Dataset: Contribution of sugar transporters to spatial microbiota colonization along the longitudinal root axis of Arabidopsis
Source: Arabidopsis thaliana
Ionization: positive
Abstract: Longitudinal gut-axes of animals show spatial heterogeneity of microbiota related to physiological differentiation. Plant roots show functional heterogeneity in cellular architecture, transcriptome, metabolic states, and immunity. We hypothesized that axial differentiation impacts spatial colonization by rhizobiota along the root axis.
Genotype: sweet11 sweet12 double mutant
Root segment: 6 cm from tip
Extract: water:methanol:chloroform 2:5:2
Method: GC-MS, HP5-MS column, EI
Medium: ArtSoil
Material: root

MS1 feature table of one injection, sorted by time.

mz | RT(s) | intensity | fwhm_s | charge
289.1 | 1399 | 9.3e2 | 2 | 1
121.0 | 1399 | 2.9e3 | 3 | -
472.4 | 1399 | 2.8e3 | 2 | 1
367.3 | 1399 | 2.7e3 | 2 | 1
143.0 | 1399 | 1.8e3 | 3 | -
160.0 | 1399 | 1.7e3 | 2 | -
261.2 | 1399 | 1.5e3 | 2 | -
215.0 | 1399 | 1.3e3 | 2 | -
382.4 | 1400 | 5.2e3 | 2 | -
173.0 | 1400 | 1.6e3 | 2 | -
213.1 | 1400 | 1.6e3 | 2 | -
229.0 | 1400 | 9.9e2 | 3 | -
201.0 | 1400 | 9.8e2 | 2 | -
159.0 | 1400 | 1.9e3 | 3 | -
187.0 | 1400 | 8.8e2 | 4 | -
141.1 | 1400 | 1.3e3 | 4 | -
156.7 | 1401 | 1.0e3 | 2 | -
406.0 | 1401 | 1.1e3 | 7 | -
295.0 | 1402 | 1.2e3 | 2 | -
313.0 | 1402 | 9.5e2 | 21 | -
295.1 | 1403 | 2.0e3 | 2 | -
222.0 | 1403 | 1.0e3 | 3 | -
68.0 | 1404 | 9.0e2 | 23 | -
369.1 | 1404 | 1.1e3 | 2 | -
239.1 | 1404 | 2.2e3 | 4 | -
87.0 | 1409 | 1.7e3 | 81 | -
214.1 | 1411 | 8.9e2 | 2 | -
163.9 | 1411 | 8.8e2 | 24 | -
159.1 | 1411 | 4.2e3 | 2 | -
67.0 | 1411 | 3.2e3 | 6 | -
213.1 | 1411 | 2.6e3 | 2 | -
143.0 | 1411 | 2.2e3 | 3 | -
110.0 | 1411 | 1.1e3 | 6 | -
229.1 | 1411 | 1.0e3 | 2 | -
97.0 | 1411 | 4.8e3 | 6 | -
145.1 | 1411 | 4.5e3 | 2 | -
107.0 | 1411 | 3.5e3 | 2 | -
121.0 | 1411 | 3.1e3 | 3 | -
93.0 | 1411 | 2.8e3 | 3 | -
139.1 | 1411 | 2.5e3 | 3 | -
157.0 | 1411 | 1.9e3 | 3 | -
211.0 | 1411 | 1.9e3 | 3 | -
185.0 | 1411 | 1.7e3 | 2 | -
137.1 | 1411 | 1.7e3 | 3 | -
228.1 | 1411 | 1.4e3 | 2 | -
160.0 | 1411 | 1.3e3 | 2 | -
344.1 | 1411 | 1.3e3 | 3 | -
201.1 | 1411 | 1.3e3 | 3 | -
175.0 | 1411 | 1.2e3 | 3 | -
94.0 | 1411 | 1.0e3 | 3 | -
81.1 | 1411 | 6.5e3 | 3 | -
109.1 | 1411 | 3.0e3 | 3 | -
215.1 | 1411 | 2.1e3 | 2 | -
123.1 | 1411 | 2.1e3 | 3 | -
173.1 | 1411 | 2.0e3 | 3 | -
155.0 | 1411 | 1.7e3 | 3 | -
271.1 | 1411 | 1.4e3 | 3 | -
171.0 | 1411 | 1.4e3 | 3 | -
182.0 | 1411 | 1.1e3 | 1 | -
394.3 | 1411 | 6.7e3 | 2 | 1
484.4 | 1411 | 5.2e3 | 2 | 1
105.0 | 1411 | 4.0e3 | 3 | -
161.0 | 1411 | 2.7e3 | 4 | -
379.2 | 1411 | 2.2e3 | 2 | -
120.0 | 1411 | 1.8e3 | 3 | -
158.0 | 1411 | 1.7e3 | 4 | -
354.3 | 1411 | 1.6e3 | 2 | -
199.1 | 1411 | 1.3e3 | 3 | -
243.1 | 1411 | 1.2e3 | 3 | -
144.0 | 1411 | 1.2e3 | 3 | -
108.0 | 1411 | 1.2e3 | 6 | -
372.2 | 1411 | 1.1e3 | 2 | -
241.1 | 1411 | 1.1e3 | 3 | -
92.0 | 1411 | 1.0e3 | 4 | -
469.3 | 1411 | 9.8e2 | 2 | 1
95.1 | 1412 | 4.0e3 | 4 | -
351.2 | 1412 | 2.4e3 | 2 | -
352.2 | 1412 | 1.3e3 | 2 | -
187.0 | 1412 | 1.2e3 | 3 | -
233.0 | 1412 | 9.4e2 | 2 | -
183.0 | 1412 | 8.9e2 | 6 | -
330.0 | 1412 | 9.7e2 | 3 | -
285.0 | 1417 | 9.7e2 | 11 | -
169.0 | 1420 | 2.4e3 | 3 | -
206.0 | 1420 | 1.4e3 | 2 | -
245.0 | 1420 | 1.0e3 | 2 | -
271.0 | 1420 | 2.2e3 | 2 | 1
233.0 | 1420 | 1.0e3 | 2 | -
306.0 | 1420 | 9.3e2 | 3 | -
450.2 | 1421 | 4.9e3 | 2 | -
361.1 | 1421 | 4.7e3 | 2 | 1
321.1 | 1421 | 4.5e3 | 2 | 1
394.1 | 1421 | 4.2e3 | 2 | 1
232.0 | 1421 | 3.1e3 | 2 | -
243.1 | 1421 | 2.0e3 | 3 | -
320.0 | 1421 | 1.1e3 | 2 | -
319.0 | 1421 | 1.1e3 | 3 | -
451.2 | 1421 | 2.6e3 | 2 | 1
305.1 | 1421 | 1.3e3 | 3 | -
231.0 | 1421 | 1.1e3 | 3 | -
145.0 | 1422 | 1.7e3 | 4 | -
296.1 | 1422 | 3.2e3 | 2 | -
415.0 | 1422 | 3.0e3 | 3 | 1
489.0 | 1422 | 9.3e2 | 2 | -
339.9 | 1422 | 8.8e2 | 2 | -
369.1 | 1422 | 5.2e3 | 3 | 1
504.1 | 1422 | 4.0e3 | 2 | -
401.0 | 1422 | 2.6e3 | 3 | -
324.9 | 1422 | 2.4e3 | 3 | -
297.0 | 1422 | 2.1e3 | 3 | -
339.0 | 1422 | 1.6e3 | 2 | -
399.0 | 1422 | 1.5e3 | 2 | 1
280.0 | 1422 | 1.1e3 | 3 | -
503.1 | 1422 | 6.7e3 | 2 | -
505.1 | 1422 | 2.9e3 | 2 | 1
284.0 | 1422 | 1.7e3 | 4 | -
475.0 | 1422 | 1.1e3 | 2 | 1
431.1 | 1423 | 5.6e3 | 3 | 1
279.0 | 1423 | 2.0e3 | 2 | -
403.0 | 1423 | 1.7e3 | 5 | -
401.9 | 1423 | 1.4e3 | 2 | -
417.0 | 1423 | 1.4e3 | 2 | -
413.0 | 1423 | 9.0e2 | 2 | -
344.0 | 1423 | 1.3e3 | 5 | -
325.9 | 1423 | 1.0e3 | 3 | -
206.0 | 1423 | 1.3e3 | 2 | -
123.1 | 1424 | 8.8e2 | 1 | -
333.0 | 1425 | 9.0e2 | 18 | -
61.0 | 1426 | 1.3e3 | 9 | -
266.0 | 1427 | 1.2e3 | 19 | -
157.1 | 1431 | 1.0e3 | 4 | -
238.9 | 1432 | 1.0e3 | 7 | -
138.1 | 1435 | 1.4e3 | 2 | -
230.0 | 1435 | 9.5e2 | 3 | -
273.2 | 1435 | 2.3e3 | 2 | -
484.4 | 1435 | 1.7e3 | 2 | -
98.0 | 1435 | 1.4e3 | 5 | -
154.0 | 1435 | 1.3e3 | 15 | -
301.2 | 1435 | 1.3e3 | 2 | -
344.0 | 1435 | 9.5e2 | 7 | -
146.1 | 1435 | 6.1e3 | 2 | -
162.1 | 1435 | 3.4e3 | 2 | -
171.1 | 1435 | 3.0e3 | 2 | -
197.1 | 1435 | 2.9e3 | 3 | -
261.2 | 1435 | 2.9e3 | 2 | -
245.2 | 1435 | 2.7e3 | 2 | 1
169.1 | 1435 | 2.7e3 | 2 | -
156.0 | 1435 | 2.4e3 | 3 | -
141.0 | 1435 | 2.1e3 | 3 | -
235.1 | 1435 | 2.1e3 | 2 | -
176.0 | 1435 | 1.9e3 | 2 | -
82.0 | 1435 | 1.9e3 | 5 | -
216.1 | 1435 | 1.7e3 | 2 | -
211.0 | 1435 | 1.6e3 | 4 | -
172.0 | 1435 | 1.5e3 | 2 | -
367.3 | 1435 | 1.5e3 | 2 | -
345.1 | 1435 | 1.3e3 | 3 | -
182.0 | 1435 | 1.2e3 | 3 | -
68.0 | 1435 | 1.2e3 | 3 | -
86.0 | 1435 | 1.2e3 | 3 | -
248.2 | 1435 | 1.1e3 | 2 | -
188.0 | 1435 | 1.1e3 | 3 | -
168.0 | 1435 | 1.1e3 | 2 | -
243.1 | 1435 | 9.6e2 | 4 | -
170.0 | 1435 | 9.6e2 | 2 | -
97.1 | 1435 | 7.2e3 | 3 | -
177.0 | 1435 | 6.9e3 | 3 | -
111.1 | 1435 | 6.5e3 | 2 | -
117.0 | 1435 | 6.4e3 | 3 | -
83.1 | 1435 | 5.9e3 | 3 | -
67.1 | 1435 | 5.4e3 | 3 | -
203.1 | 1435 | 5.4e3 | 2 | -
134.0 | 1435 | 5.4e3 | 3 | -
215.2 | 1435 | 5.2e3 | 2 | -
155.1 | 1435 | 5.1e3 | 2 | -
175.1 | 1435 | 4.6e3 | 2 | -
329.2 | 1435 | 4.4e3 | 3 | 1
137.1 | 1435 | 4.3e3 | 2 | -
201.1 | 1435 | 4.3e3 | 2 | -
106.0 | 1435 | 4.1e3 | 3 | -
199.1 | 1435 | 4.1e3 | 2 | -
125.1 | 1435 | 3.6e3 | 3 | -
303.2 | 1435 | 3.5e3 | 2 | 1
174.1 | 1435 | 3.4e3 | 2 | -
247.2 | 1435 | 3.4e3 | 2 | -
144.1 | 1435 | 3.4e3 | 2 | -
99.1 | 1435 | 3.3e3 | 3 | -
151.1 | 1435 | 3.2e3 | 3 | -
136.1 | 1435 | 3.1e3 | 2 | -
229.1 | 1435 | 2.9e3 | 2 | -
150.1 | 1435 | 2.4e3 | 3 | -
274.2 | 1435 | 2.4e3 | 2 | -
94.0 | 1435 | 2.2e3 | 2 | -
241.1 | 1435 | 2.2e3 | 2 | -
164.1 | 1435 | 2.2e3 | 3 | -
92.0 | 1435 | 2.2e3 | 2 | -
231.1 | 1435 | 2.0e3 | 2 | -
233.1 | 1435 | 1.9e3 | 2 | -
128.0 | 1435 | 1.9e3 | 3 | -
200.1 | 1435 | 1.9e3 | 2 | -
315.1 | 1435 | 1.6e3 | 3 | -
142.0 | 1435 | 1.6e3 | 3 | -
153.0 | 1435 | 1.4e3 | 3 | -
124.1 | 1435 | 1.4e3 | 3 | -
186.0 | 1435 | 1.3e3 | 2 | -
167.0 | 1435 | 1.2e3 | 4 | -
198.0 | 1435 | 1.2e3 | 3 | -
339.2 | 1435 | 1.2e3 | 2 | -
152.0 | 1435 | 1.1e3 | 3 | -
250.0 | 1435 | 1.0e3 | 4 | -
311.0 | 1435 | 9.1e2 | 6 | -
123.1 | 1436 | 6.4e3 | 2 | -
471.4 | 1436 | 5.9e3 | 2 | 1
132.0 | 1436 | 4.3e3 | 3 | -
108.1 | 1436 | 4.0e3 | 2 | -
165.0 | 1436 | 3.6e3 | 4 | -
259.2 | 1436 | 3.2e3 | 2 | 1
187.1 | 1436 | 3.2e3 | 2 | -
122.1 | 1436 | 2.9e3 | 2 | -
214.1 | 1436 | 2.9e3 | 2 | -
354.3 | 1436 | 2.9e3 | 2 | -
179.0 | 1436 | 2.8e3 | 5 | -
205.1 | 1436 | 2.6e3 | 3 | -
228.2 | 1436 | 2.3e3 | 2 | -
101.0 | 1436 | 2.3e3 | 3 | -
302.2 | 1436 | 2.3e3 | 2 | -
287.2 | 1436 | 2.2e3 | 2 | -
368.3 | 1436 | 2.1e3 | 2 | -
80.0 | 1436 | 2.1e3 | 7 | -
288.2 | 1436 | 2.0e3 | 2 | -
116.0 | 1436 | 2.0e3 | 3 | -
70.0 | 1436 | 2.0e3 | 3 | -
104.0 | 1436 | 1.8e3 | 4 | -
113.0 | 1436 | 1.8e3 | 4 | -
234.2 | 1436 | 1.7e3 | 2 | -
178.0 | 1436 | 1.7e3 | 4 | -
395.3 | 1436 | 1.5e3 | 3 | -
202.1 | 1436 | 1.2e3 | 2 | -
190.0 | 1436 | 1.2e3 | 3 | -
112.0 | 1436 | 1.2e3 | 2 | -
353.3 | 1436 | 1.2e3 | 2 | -
232.0 | 1436 | 1.1e3 | 4 | -
289.2 | 1436 | 1.1e3 | 2 | -
369.2 | 1436 | 9.2e2 | 3 | -
189.1 | 1436 | 4.6e3 | 2 | -
157.1 | 1436 | 4.2e3 | 2 | -
158.0 | 1436 | 3.4e3 | 2 | -
185.1 | 1436 | 3.3e3 | 2 | -
110.1 | 1436 | 2.5e3 | 2 | -
139.1 | 1436 | 2.2e3 | 3 | -
118.0 | 1436 | 2.2e3 | 3 | -
233.2 | 1436 | 2.1e3 | 2 | -
219.1 | 1436 | 2.1e3 | 4 | -
181.0 | 1436 | 2.0e3 | 3 | -
227.1 | 1436 | 2.0e3 | 2 | -
183.1 | 1436 | 2.0e3 | 2 | -
196.0 | 1436 | 1.9e3 | 3 | -
72.0 | 1436 | 1.7e3 | 4 | -
84.0 | 1436 | 1.5e3 | 4 | -
239.0 | 1436 | 1.3e3 | 7 | -
180.0 | 1436 | 1.2e3 | 3 | -
285.1 | 1436 | 1.2e3 | 2 | -
262.2 | 1436 | 1.1e3 | 2 | -
485.4 | 1436 | 9.6e2 | 2 | -
313.0 | 1436 | 1.1e3 | 4 | -
101.9 | 1436 | 9.9e2 | 11 | -
193.9 | 1436 | 1.3e3 | 6 | -
166.0 | 1436 | 1.1e3 | 4 | -
324.9 | 1438 | 1.2e3 | 21 | -
215.1 | 1441 | 9.7e2 | 3 | -
251.0 | 1442 | 1.0e3 | 2 | -
98.0 | 1444 | 1.1e3 | 24 | -
163.9 | 1446 | 9.4e2 | 2 | -
123.1 | 1446 | 9.4e2 | 3 | -
158.0 | 1447 | 9.6e2 | 12 | -
156.9 | 1458 | 9.7e2 | 4 | -
158.0 | 1458 | 1.1e3 | 7 | -
315.0 | 1459 | 1.4e3 | 13 | -
405.1 | 1460 | 1.9e3 | 2 | -
299.0 | 1460 | 1.2e3 | 14 | 1
431.1 | 1462 | 1.4e3 | 11 | 1
369.1 | 1462 | 1.9e3 | 7 | -
296.0 | 1462 | 1.2e3 | 6 | -
355.1 | 1462 | 7.1e3 | 12 | -
295.1 | 1462 | 3.1e3 | 9 | -
223.0 | 1462 | 2.0e3 | 9 | -
297.0 | 1462 | 1.3e3 | 8 | -
222.0 | 1462 | 2.5e3 | 6 | -
430.1 | 1463 | 2.1e3 | 11 | -
400.9 | 1463 | 1.0e3 | 8 | -
429.1 | 1463 | 4.4e3 | 12 | -
357.0 | 1463 | 2.0e3 | 11 | -
370.1 | 1463 | 9.4e2 | 4 | -
125.1 | 1464 | 9.7e2 | 2 | -
503.0 | 1464 | 1.5e3 | 9 | -
156.7 | 1464 | 9.4e2 | 3 | -
504.1 | 1465 | 9.1e2 | 8 | -
356.0 | 1466 | 2.8e3 | 13 | -
156.7 | 1466 | 1.1e3 | 4 | -
406.0 | 1469 | 1.1e3 | 19 | -
101.0 | 1469 | 8.8e2 | 2 | -
157.8 | 1473 | 9.4e2 | 4 | -
158.0 | 1476 | 9.4e2 | 13 | -
324.9 | 1480 | 2.0e3 | 4 | 1
401.0 | 1480 | 2.3e3 | 3 | -
296.1 | 1480 | 2.2e3 | 3 | -
431.1 | 1480 | 3.9e3 | 3 | -
280.0 | 1480 | 9.6e2 | 4 | -
503.1 | 1480 | 4.7e3 | 3 | -
369.1 | 1480 | 4.1e3 | 3 | 1
504.1 | 1480 | 2.9e3 | 3 | -
284.0 | 1480 | 1.4e3 | 4 | -
339.0 | 1480 | 1.3e3 | 3 | -
145.0 | 1480 | 1.2e3 | 5 | -
358.9 | 1480 | 1.1e3 | 2 | -
417.0 | 1480 | 1.0e3 | 3 | -
361.2 | 1481 | 6.2e3 | 3 | 1
204.0 | 1481 | 3.6e3 | 4 | -
342.0 | 1481 | 2.8e3 | 4 | -
415.0 | 1481 | 2.5e3 | 3 | -
279.0 | 1481 | 1.6e3 | 3 | -
271.0 | 1481 | 1.4e3 | 4 | -
489.0 | 1481 | 9.5e2 | 2 | 1
505.1 | 1481 | 1.7e3 | 3 | 1
206.0 | 1481 | 1.6e3 | 2 | -
401.9 | 1481 | 9.2e2 | 3 | -
295.1 | 1481 | 7.1e3 | 3 | -
297.0 | 1481 | 1.9e3 | 3 | -
432.0 | 1481 | 1.4e3 | 3 | -
398.9 | 1481 | 1.0e3 | 3 | -
403.0 | 1481 | 1.6e3 | 6 | -
169.0 | 1481 | 1.4e3 | 5 | -
437.2 | 1481 | 1.3e3 | 3 | 1
243.0 | 1481 | 9.7e2 | 3 | -
205.0 | 1481 | 2.5e3 | 5 | -
416.0 | 1481 | 1.0e3 | 4 | -
314.9 | 1482 | 1.2e3 | 23 | -
451.2 | 1482 | 1.1e3 | 3 | -
141.0 | 1482 | 9.0e2 | 9 | -
266.0 | 1482 | 1.1e3 | 10 | -
157.0 | 1485 | 1.2e3 | 4 | -
257.0 | 1485 | 9.2e2 | 10 | -
143.0 | 1486 | 1.0e3 | 11 | -
87.0 | 1487 | 1.1e3 | 2 | -
205.9 | 1487 | 1.0e3 | 1 | -
344.0 | 1487 | 9.6e2 | 3 | -
165.9 | 1489 | 9.5e2 | 7 | -
159.0 | 1490 | 1.2e3 | 5 | -
139.0 | 1491 | 8.9e2 | 7 | -
98.0 | 1491 | 1.1e3 | 8 | -
157.0 | 1491 | 9.5e2 | 3 | -
173.0 | 1492 | 9.0e2 | 4 | -
84.0 | 1492 | 9.8e2 | 4 | -
99.0 | 1493 | 9.2e2 | 14 | -
357.1 | 1493 | 1.2e3 | 2 | -
315.0 | 1494 | 1.2e3 | 10 | -
158.0 | 1494 | 1.2e3 | 7 | -
238.0 | 1497 | 1.2e3 | 3 | -
219.0 | 1497 | 2.4e3 | 3 | -
71.0 | 1497 | 2.2e3 | 14 | -
238.9 | 1497 | 1.1e3 | 18 | -
236.0 | 1497 | 2.4e3 | 3 | -
180.0 | 1497 | 1.1e3 | 4 | -
179.0 | 1497 | 3.1e3 | 4 | -
488.3 | 1497 | 1.1e3 | 3 | 1
237.0 | 1497 | 1.1e3 | 3 | -
203.0 | 1497 | 9.8e2 | 4 | -
165.1 | 1498 | 1.7e3 | 1 | -
97.0 | 1498 | 3.1e3 | 16 | -
139.0 | 1498 | 9.9e2 | 4 | -
156.9 | 1505 | 1.0e3 | 12 | -
134.0 | 1505 | 1.9e3 | 70 | -
158.0 | 1506 | 1.0e3 | 2 | -
415.0 | 1508 | 9.9e2 | 21 | -
111.1 | 1509 | 1.1e3 | 3 | -
158.0 | 1516 | 1.1e3 | 11 | -
156.2 | 1516 | 1.1e3 | 2 | -
343.9 | 1519 | 9.1e2 | 3 | -
155.0 | 1524 | 8.8e2 | 4 | -
125.0 | 1527 | 1.1e3 | 36 | -
129.0 | 1529 | 3.5e3 | 10 | -
313.0 | 1529 | 9.8e2 | 11 | -
97.0 | 1529 | 2.5e3 | 6 | -
118.0 | 1530 | 8.9e2 | 1 | -
67.0 | 1534 | 2.2e3 | 54 | -
369.0 | 1534 | 1.0e3 | 4 | -
82.0 | 1538 | 1.5e3 | 20 | -
156.0 | 1539 | 1.6e3 | 22 | -
285.0 | 1540 | 9.3e2 | 2 | -
98.0 | 1541 | 9.5e2 | 9 | -
183.0 | 1541 | 1.1e3 | 9 | -
98.0 | 1542 | 9.2e2 | 3 | -
96.9 | 1543 | 2.7e3 | 42 | -
239.0 | 1544 | 9.6e2 | 3 | -
98.0 | 1544 | 9.2e2 | 6 | -
96.9 | 1544 | 2.8e3 | 29 | -
84.0 | 1545 | 9.5e2 | 3 | -
238.9 | 1547 | 1.0e3 | 12 | -
296.0 | 1550 | 2.1e3 | 4 | -
503.1 | 1550 | 3.9e3 | 4 | 1
